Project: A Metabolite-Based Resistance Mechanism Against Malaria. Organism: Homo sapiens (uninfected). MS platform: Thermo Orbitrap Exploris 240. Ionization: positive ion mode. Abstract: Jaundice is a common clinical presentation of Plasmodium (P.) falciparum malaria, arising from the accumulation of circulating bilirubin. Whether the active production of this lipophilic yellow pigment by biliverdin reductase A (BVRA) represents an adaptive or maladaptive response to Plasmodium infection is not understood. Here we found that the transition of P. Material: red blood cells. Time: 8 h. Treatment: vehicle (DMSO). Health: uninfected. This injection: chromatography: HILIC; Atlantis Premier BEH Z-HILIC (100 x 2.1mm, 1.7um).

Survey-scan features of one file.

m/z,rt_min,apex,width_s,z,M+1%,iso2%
842.223,14.62,8.5e4,10,-,-,-
842.834,14.62,8.4e4,5,-,-,-
894.586,14.62,8.0e4,12,-,-,-
842.167,14.62,7.4e4,13,-,-,-
896.585,14.63,1.2e5,9,-,-,-
889.704,14.63,1.1e5,27,-,-,-
798.422,14.63,1.0e5,6,-,-,-
798.526,14.63,7.7e4,9,-,-,-
793.997,14.63,7.1e4,7,-,-,-
894.469,14.63,6.4e4,8,-,-,-
891.352,14.63,5.3e4,12,-,-,-
844.885,14.65,1.1e5,6,-,-,-
245.233,14.65,9.7e4,38,-,-,-
850.279,14.65,9.7e4,14,-,-,-
893.877,14.65,9.5e4,11,-,-,-
892.762,14.65,9.4e4,13,-,-,-
799.737,14.65,8.7e4,8,-,-,-
844.164,14.65,7.9e4,13,-,-,-
760.099,14.65,7.3e4,13,-,-,-
857.067,14.65,6.6e4,18,-,-,-
839.278,14.65,6.0e4,11,-,-,-
794.788,14.66,9.0e4,17,-,-,-
840.776,14.66,8.8e4,22,-,-,-
756.451,14.66,7.9e4,5,-,-,-
802.472,14.66,6.6e4,9,-,-,-
894.172,14.68,1.2e5,8,-,-,-
892.116,14.68,1.2e5,23,-,-,-
840.221,14.68,9.3e4,25,-,-,-
892.470,14.68,8.4e4,34,-,-,-
892.881,14.68,8.0e4,6,-,-,-
890.176,14.68,6.6e4,10,-,-,-
889.526,14.68,6.3e4,9,-,-,-
844.775,14.68,5.7e4,5,-,-,-
801.472,14.69,5.7e4,19,-,-,-
723.525,14.69,5.7e4,7,-,-,-
843.055,14.71,9.9e4,16,-,-,-
891.647,14.71,9.4e4,8,-,-,-
896.643,14.73,1.3e5,18,-,-,-
794.630,14.73,8.5e4,8,-,-,-
797.948,14.73,8.4e4,6,-,-,-
839.333,14.73,6.7e4,6,-,-,-
850.615,14.73,6.7e4,6,-,-,-
896.347,14.73,5.7e4,15,-,-,-
721.287,14.74,2.4e5,10,-,-,-
839.498,14.74,1.2e5,21,-,-,-
721.192,14.74,1.0e5,19,-,-,-
758.350,14.74,9.9e4,6,-,-,-
840.888,14.74,9.9e4,8,-,-,-
840.832,14.74,5.2e4,7,-,-,-
798.105,14.76,1.4e5,14,-,-,-
723.288,14.76,8.7e4,12,-,-,-
889.466,14.76,7.5e4,7,-,-,-
896.761,14.76,6.7e4,46,-,-,-
894.525,14.76,6.3e4,11,-,-,-
894.645,14.76,6.1e4,6,-,-,-
794.421,14.76,5.9e4,6,-,-,-
838.887,14.77,1.8e5,13,-,-,-
799.997,14.77,1.5e5,6,-,-,-
723.383,14.77,1.4e5,6,-,-,-
798.579,14.77,1.4e5,3,-,-,-
888.056,14.77,1.0e5,23,-,-,-
800.208,14.77,1.0e5,7,-,-,-
838.330,14.77,1.0e5,10,-,-,-
837.941,14.77,9.3e4,7,-,-,-
793.892,14.77,8.9e4,14,-,-,-
888.350,14.77,7.6e4,6,-,-,-
805.634,14.77,7.4e4,11,-,-,-
795.473,14.77,6.9e4,10,-,-,-
802.578,14.77,6.5e4,7,-,-,-
889.585,14.77,5.6e4,16,-,-,-
799.581,14.79,1.5e5,11,-,-,-
449.076,14.79,1.2e5,6,-,-,-
798.053,14.79,1.2e5,9,-,-,-
885.631,14.79,1.1e5,7,-,-,-
893.995,14.79,1.1e5,14,-,-,-
453.084,14.79,9.4e4,6,-,-,-
798.840,14.79,8.7e4,8,-,-,-
839.608,14.79,7.1e4,8,-,-,-
758.651,14.79,7.1e4,8,-,-,-
845.054,14.79,7.0e4,12,-,-,-
885.408,14.79,6.8e4,6,-,-,-
897.877,14.79,6.4e4,6,-,-,-
756.950,14.79,5.9e4,7,-,-,-
800.313,14.80,1.3e5,7,-,-,-
892.411,14.80,1.1e5,6,-,-,-
886.526,14.80,7.5e4,11,-,-,-
898.997,14.80,7.4e4,7,-,-,-
759.752,14.82,1.1e5,11,-,-,-
844.109,14.82,1.1e5,8,-,-,-
796.105,14.82,9.9e4,24,-,-,-
886.408,14.82,8.4e4,15,-,-,-
887.467,14.82,7.9e4,11,-,-,-
891.526,14.82,7.5e4,16,-,-,-
858.171,14.82,6.1e4,6,-,-,-
799.736,14.83,1.2e5,10,-,-,-
891.939,14.83,1.2e5,9,-,-,-
842.054,14.83,1.1e5,9,-,-,-
793.945,14.83,7.4e4,19,-,-,-
757.101,14.85,4.5e5,4,-,-,-
893.818,14.85,1.5e5,17,-,-,-
